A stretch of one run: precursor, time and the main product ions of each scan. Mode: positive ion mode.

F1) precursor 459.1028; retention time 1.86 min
* 309.0489	999
* 219.0176	630
* 249.0280	423
* 231.0175	219
* 158.9966	144
* 267.0391	129
* 189.0074	97
* 170.9968	82
* 177.0068	80
* 207.0177	46
* 285.0486	44
* 321.0501	43

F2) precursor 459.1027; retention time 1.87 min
* 309.0491	999
* 219.0175	705
* 249.0286	366
* 158.9965	195
* 231.0177	182
* 267.0391	156
* 177.0070	121
* 189.0070	109
* 170.9969	71
* 327.0598	62
* 309.0162	41

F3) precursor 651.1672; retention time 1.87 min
* 309.0492	999
* 249.0280	185
* 219.0177	184
* 369.0676	120
* 231.0178	70
* 291.0400	50
* 327.0597	49
* 351.0605	49

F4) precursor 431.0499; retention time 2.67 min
* 325.0230	999
* 313.0228	278
* 431.0508	167
* 413.0363	166
* 307.0131	163
* 343.0341	157
* 98.9760	136
* 403.0560	95
* 331.0335	90
* 278.2076	76
* 337.7339	75
* 82.8821	70

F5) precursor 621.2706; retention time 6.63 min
* 621.2695	999
* 561.2512	322
* 593.2745	115
* 533.2538	78
* 574.5458	42

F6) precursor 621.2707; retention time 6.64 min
* 621.2708	999
* 561.2494	291
* 593.2756	105
* 533.2567	72
* 67.0967	26

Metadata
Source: Saxifraga stolonifera
Acquired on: Orbitrap Fusion
This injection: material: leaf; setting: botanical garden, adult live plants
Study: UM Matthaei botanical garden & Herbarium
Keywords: Plant peptides
Accession: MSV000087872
